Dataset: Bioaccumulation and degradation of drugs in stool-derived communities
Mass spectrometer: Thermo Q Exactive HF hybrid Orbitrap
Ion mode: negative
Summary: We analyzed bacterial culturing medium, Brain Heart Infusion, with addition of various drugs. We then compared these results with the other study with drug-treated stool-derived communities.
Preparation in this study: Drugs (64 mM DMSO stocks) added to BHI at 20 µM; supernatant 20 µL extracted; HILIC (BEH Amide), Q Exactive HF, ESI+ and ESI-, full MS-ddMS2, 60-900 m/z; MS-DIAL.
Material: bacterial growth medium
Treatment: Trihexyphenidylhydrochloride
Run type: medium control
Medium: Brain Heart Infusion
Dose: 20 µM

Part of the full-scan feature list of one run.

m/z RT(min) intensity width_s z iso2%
157.862 2.23 2.2e5 4 - -
374.140 2.23 2.1e5 3 - -
285.146 2.23 2.0e5 2 - -
134.894 2.24 1.0e6 3 - -
155.865 2.24 7.1e5 4 - -
70.945 2.24 6.2e5 3 - -
327.135 2.24 4.8e5 2 - -
136.891 2.24 3.5e5 4 - -
363.112 2.24 2.6e5 2 - -
172.957 2.24 1.7e5 3 - -
154.868 2.24 1.6e5 3 - -
123.949 2.24 1.4e5 3 - -
82.971 2.24 1.2e6 3 - -
329.127 2.24 1.1e6 3 1 32
368.102 2.24 5.3e5 5 1 26
142.972 2.24 5.2e5 3 - -
332.126 2.24 5.2e5 6 - -
87.972 2.24 2.9e5 3 - -
89.969 2.24 2.2e5 2 - -
160.061 2.24 1.9e5 4 - -
140.975 2.25 4.4e5 3 - -
215.082 2.25 4.1e5 2 - -
115.920 2.25 1.4e5 2 - -
117.019 2.26 1.5e6 6 - -
315.057 2.26 1.1e6 3 - -
328.094 2.26 6.2e5 2 - -
221.024 2.26 6.0e5 2 - -
373.177 2.26 4.3e5 2 - -
183.082 2.26 2.8e5 4 - -
245.114 2.27 1.4e6 2 - -
207.836 2.27 1.1e6 2 - -
164.874 2.27 9.7e5 2 - -
217.030 2.27 9.7e5 2 - -
200.067 2.27 9.6e5 3 - -
205.839 2.27 8.7e5 2 - -
362.186 2.27 8.0e5 2 1 -
231.098 2.27 7.9e5 3 - -
299.102 2.27 7.5e5 2 - -
370.154 2.27 6.0e5 3 - -
170.056 2.27 5.6e5 2 - -
158.045 2.27 5.1e5 3 - -
125.872 2.27 4.9e5 2 - -
488.262 2.27 4.9e5 3 - -
196.811 2.27 4.9e5 1 - -
152.002 2.27 4.2e5 2 - -
228.037 2.27 4.2e5 4 - -
212.056 2.27 4.1e5 2 - -
462.246 2.27 4.1e5 2 - -
309.109 2.27 3.9e5 1 - -
425.193 2.27 3.6e5 2 - -
254.067 2.27 3.5e5 2 - -
217.083 2.27 3.5e5 2 - -
483.246 2.27 3.4e5 5 - -
239.044 2.27 3.4e5 2 - -
319.094 2.27 3.2e5 5 - -
247.076 2.27 3.1e5 2 - -
498.222 2.27 3.0e5 2 - -
127.869 2.27 2.7e5 2 - -
170.833 2.27 2.6e5 4 - -
231.044 2.27 2.1e5 5 - -
301.152 2.27 1.7e5 2 - -
88.003 2.27 1.5e5 5 - -
369.178 2.27 1.6e6 2 - -
182.032 2.27 1.3e6 2 - -
366.180 2.27 1.2e6 2 - -
252.057 2.27 9.0e5 2 - -
316.151 2.27 8.7e5 2 - -
300.157 2.27 7.9e5 2 - -
527.192 2.27 7.5e5 1 - -
231.932 2.27 6.8e5 1 - -
495.205 2.27 6.0e5 2 - -
334.178 2.27 5.4e5 3 - -
423.181 2.27 5.3e5 2 - -
320.102 2.27 5.1e5 2 - -
449.181 2.27 3.6e5 2 - -
386.157 2.27 3.4e5 1 - -
228.087 2.27 3.4e5 2 - -
257.114 2.27 3.4e5 2 - -
245.078 2.27 3.3e5 2 - -
252.112 2.27 2.9e5 2 - -
112.040 2.27 2.8e5 2 - -
415.202 2.27 2.5e5 5 - -
146.045 2.27 2.1e5 5 - -
229.083 2.27 2.0e5 2 - -
301.141 2.27 1.9e5 2 - -
491.215 2.27 1.9e5 2 - -
479.264 2.27 1.8e5 3 - -
200.092 2.27 1.6e5 6 - -
140.985 2.27 1.5e5 2 - -
328.152 2.27 1.4e5 2 - -
399.261 2.27 1.3e5 2 - -
314.209 2.28 1.5e6 2 - -
338.167 2.28 9.0e5 1 - -
466.231 2.28 8.5e5 2 - -
215.067 2.28 7.0e5 2 - -
457.163 2.28 5.9e5 2 - -
239.059 2.28 5.5e5 2 - -
352.182 2.28 5.0e5 2 - -
368.142 2.28 4.8e5 2 - -
368.177 2.28 4.0e5 2 - -
445.129 2.29 1.3e6 1 - -
279.012 2.29 1.1e6 2 - -
397.246 2.29 1.0e6 4 - -
551.320 2.29 8.3e5 3 1 -
184.072 2.29 7.9e5 4 - -
332.165 2.29 5.4e5 2 - -
95.807 2.29 4.8e5 2 - -
116.050 2.29 4.6e5 1 - -
95.809 2.29 3.6e5 2 - -
236.104 2.29 3.3e5 1 - -
249.088 2.29 3.2e5 2 - -
196.072 2.29 3.2e5 4 - -
310.002 2.29 3.0e5 2 - -
163.482 2.29 2.4e5 2 - -
204.080 2.29 2.4e5 1 - -
164.664 2.29 2.3e5 2 - -
406.118 2.29 1.2e6 2 - -
238.004 2.29 1.0e6 2 - -
467.192 2.29 9.7e5 2 1 -
241.038 2.29 6.4e5 1 - -
165.068 2.29 5.7e5 2 - -
360.977 2.29 5.1e5 2 - -
208.114 2.29 4.5e5 2 - -
210.077 2.29 4.4e5 2 - -
240.001 2.29 3.9e5 2 - -
325.000 2.29 2.7e5 1 - -
417.226 2.30 1.5e6 2 - -
291.147 2.30 1.5e6 3 1 -
120.927 2.30 6.3e5 3 - -
303.168 2.30 3.9e5 2 - -
454.967 2.30 3.8e5 2 - -
405.927 2.30 2.7e5 2 - -
543.190 2.30 2.1e5 2 - -
551.153 2.30 1.9e5 2 - -
62.008 2.30 1.8e5 2 - -
62.009 2.30 1.7e5 2 - -
415.956 2.31 1.4e6 2 1 20
499.918 2.31 6.0e5 2 - -
242.078 2.31 5.5e5 2 - -
337.152 2.31 3.8e5 2 - -
583.879 2.31 3.6e5 2 - -
342.178 2.31 2.8e5 2 - -
257.162 2.31 2.8e5 2 - -
211.062 2.31 2.0e5 2 - -
245.093 2.31 1.3e5 2 - -
363.179 2.31 1.1e6 3 - -
431.230 2.31 6.5e5 3 1 -
409.184 2.31 5.6e5 3 1 -
288.084 2.31 3.0e5 3 - -
288.851 2.31 2.5e5 5 - -
372.812 2.31 2.1e5 3 - -
667.841 2.31 2.0e5 2 - -
300.135 2.31 1.8e5 3 - -
398.249 2.31 1.6e5 3 - -
456.774 2.31 1.4e5 3 - -
118.930 2.32 1.1e6 3 - -
299.138 2.32 1.1e6 2 - -
291.099 2.32 9.4e5 3 1 -
247.112 2.32 6.4e5 3 - -
425.205 2.32 6.2e5 3 1 -
381.972 2.32 6.2e5 2 - -
298.010 2.32 6.0e5 2 - -
410.170 2.32 4.0e5 4 - -
465.933 2.32 3.8e5 2 - -
214.919 2.32 3.5e5 3 - -
370.815 2.32 3.1e5 4 - -
375.060 2.32 2.3e5 1 - -
439.220 2.32 2.0e5 3 - -
345.086 2.32 2.0e5 2 - -
262.128 2.32 1.9e5 4 - -
384.155 2.32 1.9e5 4 - -
717.819 2.32 1.6e5 2 - -
279.084 2.32 1.3e5 3 - -
548.767 2.33 1.2e6 3 - -
382.842 2.33 9.2e5 3 - -
632.728 2.33 5.5e5 3 - -
200.067 2.33 5.1e5 2 - -
549.895 2.33 3.2e5 2 - -
716.690 2.33 3.0e5 2 - -
634.727 2.33 3.0e5 2 - -
224.115 2.33 2.9e5 2 - -
633.856 2.33 2.5e5 2 - -
718.689 2.33 2.2e5 2 - -
454.777 2.33 2.2e5 3 - -
538.738 2.33 2.0e5 3 - -
131.084 2.33 1.8e5 3 - -
467.932 2.33 1.6e5 2 - -
800.652 2.33 1.4e5 2 - -
293.151 2.33 6.7e5 4 1 -
243.062 2.33 5.4e5 3 - -
550.765 2.33 4.3e5 3 - -
429.218 2.33 4.0e5 5 1 -
170.057 2.33 2.8e5 2 - -
468.148 2.33 2.3e5 3 - -
176.092 2.33 2.0e5 3 - -
132.091 2.33 1.7e5 3 - -
211.082 2.33 1.7e5 5 - -
540.736 2.33 1.5e5 3 - -
197.066 2.34 9.1e5 4 1 -
318.158 2.34 8.5e5 2 - -
130.058 2.34 8.0e5 3 - -
364.163 2.34 3.1e5 2 - -
282.156 2.34 2.1e5 3 - -
196.947 2.34 1.9e5 4 - -
311.102 2.35 9.8e5 3 1 8
310.151 2.35 8.2e5 3 - -
130.113 2.35 7.3e5 3 - -
395.063 2.35 1.8e5 3 - -
190.928 2.35 6.6e5 10 - -
333.178 2.35 5.9e5 2 - -
287.173 2.35 4.9e5 2 - -
237.099 2.35 3.8e5 2 - -
428.252 2.35 1.3e5 2 - -
210.125 2.36 8.7e5 2 - -
185.045 2.36 4.0e5 2 - -
331.207 2.36 3.1e5 3 - -
379.209 2.36 1.7e5 2 - -
477.284 2.36 1.6e5 2 - -
165.022 2.36 1.5e5 3 - -
498.203 2.36 1.3e5 3 - -
232.119 2.36 1.3e5 2 - -
344.219 2.37 1.3e6 5 - -
361.107 2.37 6.1e5 2 - -
357.215 2.37 5.6e5 3 1 -
146.938 2.37 4.1e5 8 - -
491.194 2.37 3.7e5 2 - -
362.176 2.37 2.9e5 2 - -
228.137 2.37 2.2e5 3 - -
229.050 2.37 2.1e5 2 - -
424.122 2.37 1.9e5 2 - -
279.099 2.37 1.7e5 2 - -
389.194 2.37 1.6e5 3 - -
136.076 2.37 1.4e5 2 - -
260.071 2.37 1.4e5 3 - -
323.149 2.37 1.3e5 3 - -
687.421 2.37 1.3e5 3 - -
527.248 2.38 1.3e6 2 1 -
113.024 2.38 1.2e6 3 - -
265.989 2.38 1.1e6 2 - -
266.088 2.38 9.0e5 2 1 -
143.034 2.38 8.6e5 3 - -
71.013 2.38 8.3e5 3 - -
256.059 2.38 8.3e5 2 - -
360.131 2.38 7.0e5 2 - -
229.083 2.38 7.0e5 3 - -
210.088 2.38 5.8e5 2 - -
364.188 2.38 5.6e5 2 1 -
336.170 2.38 5.2e5 2 - -
201.088 2.38 5.0e5 2 - -
401.241 2.38 4.8e5 2 - -
348.160 2.38 4.7e5 3 - -
350.172 2.38 4.6e5 2 - -
406.105 2.38 4.4e5 2 - -
537.305 2.38 4.3e5 2 1 -
377.194 2.38 4.3e5 2 - -
61.987 2.38 4.2e5 3 - -
448.231 2.38 4.0e5 2 - -
284.071 2.38 3.9e5 2 - -
480.257 2.38 3.8e5 3 1 -
128.071 2.38 3.5e5 4 - -
275.089 2.38 3.5e5 2 - -
334.178 2.38 3.3e5 2 - -
272.125 2.38 3.2e5 3 - -
360.099 2.38 3.2e5 2 - -
194.012 2.38 3.1e5 2 - -
267.986 2.38 3.1e5 2 - -
172.061 2.38 3.0e5 2 - -
454.267 2.38 2.7e5 2 - -
389.182 2.38 2.6e5 2 - -
149.045 2.38 2.6e5 3 - -
242.052 2.38 2.4e5 1 - -
235.072 2.38 2.4e5 2 - -
274.023 2.38 2.4e5 2 - -
180.899 2.38 2.3e5 2 - -
317.021 2.38 2.3e5 2 - -
385.246 2.38 2.2e5 2 - -
240.099 2.38 2.1e5 2 - -
399.188 2.38 2.1e5 3 - -
94.980 2.38 1.9e5 2 - -
352.165 2.38 1.9e5 2 - -
355.162 2.38 1.9e5 2 - -
492.258 2.38 1.9e5 2 - -
231.099 2.38 1.8e5 3 - -
171.077 2.38 1.8e5 3 - -
289.141 2.38 1.8e5 2 - -
440.252 2.38 1.8e5 5 - -
218.103 2.38 1.7e5 2 - -
346.162 2.38 1.6e5 3 - -
338.167 2.38 1.5e5 2 - -
429.272 2.38 1.5e5 3 - -
415.257 2.38 1.4e5 3 - -
652.369 2.38 1.4e5 4 - -
461.241 2.38 1.4e5 3 - -
160.841 2.38 1.3e5 2 - -
140.985 2.38 1.3e5 3 - -
254.067 2.38 7.8e5 2 1 -
545.283 2.38 6.5e5 3 1 -
364.128 2.38 5.8e5 2 1 20
189.040 2.38 5.8e5 2 - -
366.046 2.38 5.3e5 2 - -
354.126 2.38 4.5e5 2 - -
220.082 2.38 3.8e5 2 - -
324.193 2.38 3.8e5 3 - -
501.305 2.38 3.7e5 2 - -
371.230 2.38 3.5e5 3 - -
453.236 2.38 3.0e5 3 - -
298.177 2.38 3.0e5 5 - -
311.107 2.38 3.0e5 1 - -
313.114 2.38 2.9e5 8 - -
395.167 2.38 2.7e5 2 - -
427.256 2.38 2.6e5 3 - -
258.056 2.38 2.5e5 2 - -
615.316 2.38 2.2e5 2 - -
243.146 2.38 2.2e5 3 - -
74.024 2.38 2.2e5 2 - -
174.077 2.38 2.1e5 2 - -
211.072 2.38 2.1e5 3 - -
286.141 2.38 2.0e5 2 - -
94.994 2.38 2.0e5 4 - -
427.176 2.39 1.2e6 2 1 -
174.040 2.39 1.2e6 2 - -
279.135 2.39 9.0e5 3 - -
356.183 2.39 7.7e5 4 1 -
296.099 2.39 7.7e5 3 - -
551.284 2.39 7.7e5 3 1 -
399.164 2.39 4.6e5 2 - -
201.124 2.39 4.5e5 2 - -
819.427 2.39 4.4e5 3 1 -
387.150 2.39 3.4e5 2 1 -
283.069 2.39 3.4e5 2 - -
452.215 2.39 1.4e5 3 - -
393.200 2.40 5.0e5 2 - -
241.094 2.40 4.7e5 4 - -
152.048 2.40 1.6e5 2 - -
264.055 2.40 1.4e5 3 - -
246.088 2.40 1.3e5 2 - -
188.056 2.40 8.4e5 6 - -
226.131 2.40 5.5e5 2 - -
534.297 2.40 4.3e5 2 - -
514.325 2.40 2.3e5 2 - -
367.154 2.40 2.3e5 2 - -
345.223 2.40 1.9e5 5 - -
420.235 2.40 1.8e5 2 - -
525.305 2.40 1.8e5 3 - -
120.037 2.41 1.3e6 2 - -
502.325 2.41 1.1e6 2 - -
633.326 2.41 4.2e5 4 1 -
148.043 2.41 3.7e5 7 - -
272.137 2.41 1.4e5 3 - -
573.362 2.42 1.2e6 2 1 -
310.078 2.42 1.0e6 2 1 -
335.183 2.42 4.3e5 3 - -
157.061 2.42 4.1e5 3 - -
431.288 2.42 3.4e5 2 - -
417.199 2.42 3.3e5 2 - -
137.986 2.42 2.3e5 4 - -
368.120 2.42 2.1e5 6 - -
329.133 2.42 2.1e5 2 - -
71.544 2.42 1.6e5 3 - -
71.545 2.42 1.5e5 3 - -
133.050 2.43 1.5e6 5 - -
219.044 2.43 8.2e5 3 - -
728.346 2.43 8.1e5 2 1 -
98.024 2.43 2.7e5 2 - -
447.246 2.43 2.6e5 2 - -
349.173 2.43 2.6e5 3 - -
100.003 2.43 2.2e5 3 - -
251.117 2.43 2.0e5 2 - -
399.108 2.43 1.9e5 3 - -
374.087 2.43 1.8e5 2 - -
337.126 2.43 1.8e5 4 - -
216.137 2.43 1.5e5 2 - -
369.215 2.43 1.5e5 2 - -
179.001 2.43 1.4e5 3 - -
114.019 2.43 1.5e6 1 1 -
387.225 2.43 9.6e5 2 1 -
146.045 2.43 8.0e5 2 - -
202.072 2.43 7.1e5 4 - -
61.987 2.43 6.6e5 2 - -
293.974 2.43 5.2e5 3 - -
241.083 2.43 4.4e5 3 - -
201.051 2.43 3.6e5 3 - -
516.250 2.43 3.2e5 2 - -
370.136 2.43 2.8e5 3 - -
513.305 2.43 2.8e5 2 - -
484.278 2.43 1.9e5 2 - -
126.055 2.43 1.8e5 3 - -
326.109 2.43 1.8e5 2 - -
373.173 2.43 1.5e5 3 - -
413.241 2.43 1.4e5 4 - -
96.969 2.43 1.4e5 7 - -
140.071 2.43 1.3e5 3 - -
328.107 2.44 1.5e6 2 1 -
301.141 2.44 8.1e5 3 1 -
355.163 2.44 6.6e5 3 1 -
448.231 2.44 6.4e5 3 1 -
343.199 2.44 4.3e5 4 - -
273.088 2.44 3.6e5 2 - -
369.178 2.44 3.6e5 5 - -
351.060 2.44 3.4e5 2 - -
